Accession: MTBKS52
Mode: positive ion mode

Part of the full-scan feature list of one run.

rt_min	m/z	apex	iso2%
2.77	330.984	2.8e1	-
2.77	516.191	2.5e1	-
2.77	157.135	1.9e1	-
2.78	159.029	4.2e1	-
2.78	243.124	3.6e1	-
2.80	166.081	1.5e1	-
2.81	102.020	1.8e1	-
2.84	259.035	7.9e1	-
2.84	159.028	4.1e1	-
2.84	199.059	1.5e1	-
2.85	132.103	4.0e1	-
2.85	306.153	1.8e1	-
2.86	186.957	2.3e1	-
2.87	262.115	4.5e1	-
2.88	130.971	4.5e1	-
2.89	158.003	3.4e1	-
2.89	288.182	2.6e1	-
2.92	335.097	5.4e1	-
2.93	111.988	1.4e1	-
2.93	342.193	6.3e1	-
2.93	229.145	3.8e1	-
2.96	213.156	2.2e1	-
2.98	113.967	5.9e1	-
2.98	235.055	4.5e1	-
2.99	141.964	3.8e1	-
3.00	111.024	1.9e1	-
3.02	114.973	1.4e1	-
3.04	298.083	7.4e1	-
3.04	157.999	3.1e1	-
3.05	502.085	4.4e1	-
3.05	302.194	3.3e1	-
3.05	358.179	1.5e1	-
3.06	112.962	1.7e1	-
3.08	289.108	1.6e1	-
3.09	253.110	7.1e1	-
3.09	111.018	1.6e1	-
3.12	158.003	3.1e1	-
3.16	288.177	3.4e1	-
3.16	111.022	2.4e1	-
3.19	159.090	2.7e1	-
3.19	186.958	2.5e1	-
3.21	353.073	6.9e1	-
3.22	483.012	6.8e1	-
3.22	113.061	2.0e1	-
3.23	376.150	3.5e1	-
3.24	599.117	5.7e1	-
3.25	141.959	4.1e1	-
3.25	111.025	1.8e1	-
3.25	419.217	1.6e1	-
3.27	743.144	4.6e1	-
3.28	728.164	2.3e1	-
3.28	130.011	1.6e1	-
3.30	374.206	3.7e1	-
3.30	597.095	2.1e1	-
3.31	302.198	2.1e1	-
3.32	128.954	4.4e1	-
3.32	436.127	2.6e1	-
3.32	457.036	1.6e1	-
3.32	130.969	4.6e1	-
3.32	171.066	3.4e1	-
3.32	237.071	1.4e1	-
3.33	158.003	3.8e1	-
3.34	209.151	3.8e1	-
3.34	757.137	3.6e1	-
3.36	279.124	1.7e1	-
3.37	581.105	8.1e1	-
3.37	459.164	3.0e1	-
3.37	259.101	3.8e1	-
3.37	114.095	2.3e1	-
3.37	163.100	1.4e1	-
3.37	111.985	1.4e1	-
3.38	524.701	3.1e1	-
3.38	582.097	1.6e1	-
3.39	435.162	1.8e1	-
3.42	128.952	4.1e1	-
3.42	259.107	3.2e1	-
3.43	158.007	3.0e1	-
3.44	113.968	5.7e1	-
3.44	576.214	1.5e1	-
3.45	303.129	5.4e1	-
3.45	743.149	1.7e1	-
3.46	693.022	4.8e1	-
3.46	130.013	1.4e1	-
3.47	693.030	4.7e1	-
3.47	197.073	4.1e1	-
3.48	141.962	4.4e1	-
3.49	128.955	3.9e1	-
3.49	473.243	2.4e1	-
3.50	186.955	3.1e1	-
3.53	111.023	2.1e1	-
3.53	263.134	2.2e1	-
3.54	457.082	7.6e1	-
3.54	673.195	4.3e1	-
3.55	702.149	7.9e1	-
3.55	457.087	7.6e1	-
3.55	117.094	5.7e1	-
3.56	349.086	1.6e1	-
3.58	111.021	2.4e1	-
3.58	377.162	2.2e1	-
3.59	295.116	5.8e1	-
3.59	102.017	1.5e1	-
3.59	338.522	2.4e1	-
3.59	593.074	1.5e1	-
3.60	603.090	6.3e1	-
3.60	614.088	5.2e1	-
3.60	629.090	1.7e1	-
3.61	607.555	7.3e1	-
3.61	604.086	2.2e1	-
3.63	130.159	2.9e1	-
3.65	130.011	1.5e1	-
3.66	565.114	3.2e1	-
3.67	479.054	5.9e1	-
3.68	452.139	6.6e1	-
3.68	221.075	2.3e1	-
3.70	147.045	3.3e1	-
3.70	158.001	2.8e1	-
3.72	745.159	1.7e1	-
3.73	130.967	4.5e1	-
3.73	128.954	4.1e1	-
3.74	727.157	4.3e1	-
3.75	111.023	2.6e1	-
3.75	186.954	2.4e1	-
3.76	141.960	3.6e1	-
3.76	668.301	1.9e1	-
3.80	1739.229	7.4e1	-
3.80	585.301	7.1e1	-
3.80	1794.173	6.3e1	79
3.80	1185.151	4.3e1	-
3.80	1774.270	3.6e1	-
3.80	445.130	3.0e1	-
3.80	1184.153	2.8e1	-
3.81	1740.258	7.2e1	-
3.81	1164.182	5.8e1	-
3.81	1213.091	3.5e1	-
3.81	462.092	1.5e1	-
3.81	680.014	5.1e1	-
3.81	604.089	3.3e1	-
3.81	607.065	1.4e1	-
3.83	113.969	3.5e1	-
3.84	338.528	3.7e1	-
3.84	473.225	2.6e1	-
3.85	318.020	2.8e1	-
3.85	473.218	2.0e1	-
3.86	608.557	6.4e1	-
3.86	338.535	3.4e1	-
3.86	604.078	3.1e1	-
3.86	580.612	3.0e1	-
3.86	582.325	5.1e1	-
3.86	600.569	3.1e1	-
3.87	1199.120	6.8e1	-
3.87	581.832	4.0e1	-
3.88	599.567	2.8e1	-
3.88	1763.199	2.1e1	-
3.89	1182.101	5.9e1	-
3.89	445.083	1.8e1	-
3.89	773.155	1.6e1	-
3.90	215.069	2.5e1	-
3.91	128.958	2.3e1	-
3.92	627.100	6.2e1	-
3.92	434.250	2.9e1	-
3.93	1276.119	4.5e1	-
3.93	1245.144	4.2e1	-
3.93	1243.173	2.2e1	-
3.96	130.967	3.4e1	-
3.96	788.152	3.3e1	-
3.96	141.962	3.0e1	-
3.96	111.025	2.4e1	-
3.97	757.156	7.6e1	-
3.97	640.224	6.6e1	-
3.97	158.003	2.7e1	-
3.98	291.161	6.3e1	-
3.99	635.246	1.7e1	-
4.00	355.047	3.3e1	-
4.00	111.021	2.3e1	-
4.00	186.957	1.8e1	-
4.01	207.131	7.0e1	-
4.01	113.966	4.8e1	-
4.02	409.168	2.0e1	-
4.03	158.960	7.1e1	-
4.03	128.953	3.6e1	-
4.03	443.101	2.8e1	-
4.03	653.756	6.9e1	-
4.03	660.750	3.9e1	-
4.04	618.020	7.1e1	-
4.05	1746.189	7.3e1	79
4.05	592.067	6.5e1	-
4.05	1167.140	2.8e1	-
4.06	1151.167	8.3e1	-
4.06	1751.148	2.3e1	-
4.08	433.990	7.3e1	-
4.08	1296.067	4.1e1	-
4.08	603.073	2.0e1	-
4.08	729.162	1.9e1	-
4.09	304.152	4.7e1	-
4.09	701.039	4.6e1	-
4.09	431.218	2.1e1	-
4.12	447.067	5.3e1	-
4.12	151.039	4.8e1	-
4.13	758.154	2.4e1	-
4.14	827.046	3.7e1	-
4.15	771.115	8.3e1	-
4.15	618.021	7.2e1	-
4.15	592.562	3.9e1	-
4.15	1901.296	3.7e1	-
4.15	593.577	1.8e1	-
4.16	1694.291	7.4e1	-
4.16	1182.089	7.1e1	-
4.16	592.069	6.6e1	-
4.16	1151.170	4.9e1	-
4.16	664.022	4.5e1	-
4.16	1185.112	3.9e1	-
4.16	665.035	2.8e1	-
4.17	566.802	6.5e1	-
4.17	303.133	4.4e1	-
4.17	326.204	1.6e1	-
4.19	181.046	7.1e1	-
4.19	199.055	2.8e1	-
4.19	391.078	1.5e1	-
4.20	159.104	4.8e1	-
4.21	158.960	7.0e1	-
4.21	577.114	3.7e1	-
4.21	128.955	2.7e1	-
4.21	717.286	1.4e1	-
4.22	141.961	3.0e1	-
4.23	158.002	2.8e1	-
4.23	111.024	2.3e1	-
4.24	757.150	5.4e1	-
4.24	612.115	4.2e1	-
4.25	610.213	1.6e1	-
4.25	369.105	1.5e1	-
4.25	235.620	4.5e1	-
4.25	113.965	3.3e1	-
4.28	690.035	1.6e1	-
4.29	1211.189	5.1e1	-
4.32	568.072	4.2e1	-
4.32	128.953	3.9e1	-
4.34	535.113	5.5e1	-
4.34	339.061	4.7e1	-
4.35	130.969	5.3e1	-
4.35	581.120	3.5e1	-
4.35	580.126	3.4e1	-
4.35	483.201	2.1e1	-
4.36	579.131	8.2e1	-
4.36	738.092	2.7e1	-
4.36	302.188	1.9e1	-
4.36	608.915	1.5e1	-
4.37	141.962	3.3e1	-
4.38	536.190	3.5e1	-
4.38	1021.141	2.7e1	-
4.39	597.122	8.1e1	-
4.39	337.041	5.9e1	-
4.39	202.087	3.3e1	-
4.39	779.103	2.9e1	-
4.40	542.166	6.1e1	-
4.40	577.113	3.4e1	-
4.40	772.155	2.1e1	-
4.41	773.134	4.7e1	-
4.41	1302.127	6.0e1	-
4.41	1464.158	5.9e1	-
4.41	790.869	3.6e1	-
4.41	625.714	3.3e1	-
4.41	1467.145	2.4e1	-
4.41	651.555	1.6e1	-
4.42	820.137	6.9e1	-
4.42	647.106	6.2e1	-
4.42	802.120	5.9e1	-
4.42	624.107	4.7e1	-
4.42	681.073	4.3e1	-
4.42	373.225	4.0e1	-
4.42	649.083	3.1e1	-
4.43	785.125	7.5e1	-
4.43	340.037	2.2e1	-
4.44	219.098	5.5e1	-
4.44	648.097	2.5e1	-
4.46	804.707	2.4e1	-
4.46	796.845	1.8e1	-
4.46	209.074	3.6e1	-
4.46	141.959	3.4e1	-
4.46	597.130	2.3e1	-
4.47	102.016	1.6e1	-
4.48	130.010	1.7e1	-
4.49	736.681	6.1e1	-
4.49	542.167	5.5e1	-
4.51	771.144	4.1e1	-
4.51	186.955	3.8e1	-
4.52	514.864	2.9e1	-
4.52	716.090	3.0e1	-
4.53	332.203	7.9e1	-
4.53	682.075	6.1e1	-
4.54	578.123	2.5e1	-
4.55	158.000	3.7e1	-
4.57	496.182	7.9e1	-
4.57	577.104	6.8e1	-
4.57	609.134	5.5e1	-
4.60	785.118	8.1e1	-
4.60	809.120	4.6e1	-
4.60	143.122	2.7e1	-
4.62	363.123	6.4e1	-
4.62	342.196	6.1e1	-
4.62	141.959	3.3e1	-
4.63	370.223	7.7e1	-
4.63	113.968	6.0e1	-
4.63	163.132	5.9e1	-
4.63	356.207	4.5e1	-
4.63	612.115	3.2e1	-
4.63	639.102	4.8e1	-
4.63	554.173	2.9e1	-
4.65	520.156	6.3e1	-
4.66	609.132	8.2e1	-
4.66	538.187	6.4e1	-
4.66	596.117	5.8e1	-
4.66	137.062	1.8e1	-
4.68	895.018	2.8e1	-
4.68	102.021	2.3e1	-
4.71	141.962	3.1e1	-
4.71	130.011	1.7e1	-
4.72	445.104	1.5e1	-
4.73	950.039	5.5e1	-
4.74	831.171	4.7e1	-
4.74	735.837	2.6e1	-
4.76	624.222	2.9e1	-
4.76	597.131	2.0e1	-
4.77	322.052	6.9e1	-
4.77	511.079	2.6e1	-
4.78	158.004	3.4e1	-
4.78	626.233	2.5e1	-
4.79	787.150	5.7e1	-
4.79	186.953	3.0e1	-
4.81	574.264	1.9e1	-
4.81	607.109	1.5e1	-
4.82	758.608	1.8e1	-
4.82	757.969	1.6e1	-
4.84	165.052	3.8e1	-
4.84	428.040	3.6e1	-
4.84	839.101	3.1e1	-
4.85	1654.162	5.5e1	-
4.85	1656.186	5.4e1	-
4.85	757.141	3.5e1	-
4.85	800.149	7.4e1	-
4.85	833.144	5.9e1	-
4.85	679.034	4.0e1	-
4.85	678.032	3.7e1	-
4.85	816.141	1.9e1	-
4.86	804.358	8.2e1	-
4.86	624.229	6.9e1	-
4.86	1624.202	5.3e1	-
4.86	815.124	5.1e1	-
4.86	776.377	3.0e1	-
4.86	479.072	1.9e1	-
4.87	813.108	5.1e1	-
4.87	799.125	3.8e1	-
4.87	787.120	3.6e1	-
4.88	1596.207	4.1e1	-
4.88	1543.264	2.9e1	-
4.88	778.475	1.6e1	-
4.89	827.073	3.8e1	-
4.89	626.241	1.9e1	-
4.90	648.016	3.8e1	-
4.91	625.132	4.7e1	-
4.93	706.257	2.8e1	-
4.94	175.147	5.1e1	-
4.94	578.112	4.8e1	-
4.94	389.120	3.4e1	-
4.94	141.963	2.9e1	-
4.95	515.118	4.6e1	-
4.96	102.016	1.6e1	-
4.96	794.149	1.4e1	-
4.96	495.098	5.2e1	-
4.96	568.138	4.2e1	-
4.96	130.013	1.8e1	-
4.97	845.108	6.2e1	-
4.98	182.187	6.6e1	-
4.98	991.176	4.9e1	-
4.98	112.017	1.5e1	-
5.01	594.227	7.0e1	-
5.01	624.234	4.4e1	-
5.01	594.219	5.6e1	-
5.01	207.096	4.3e1	-
5.02	189.087	6.7e1	-
5.03	701.113	4.9e1	-
5.07	186.953	3.3e1	-
5.09	347.054	4.2e1	-
5.09	112.019	2.0e1	-
5.10	128.955	4.4e1	-
5.11	627.131	7.6e1	-
5.11	141.964	3.2e1	-
5.12	111.987	2.0e1	-
5.13	371.185	4.3e1	-
5.13	115.967	1.6e1	-
5.13	351.057	1.5e1	-
5.15	416.243	4.1e1	-
5.15	424.088	3.6e1	-
5.15	409.154	2.3e1	-
5.16	1163.545	2.1e1	-
5.17	655.136	6.1e1	-
5.18	799.106	6.7e1	-
5.18	336.169	2.3e1	-
5.18	718.232	1.5e1	-
5.18	520.158	1.8e1	-
5.19	113.966	5.4e1	-
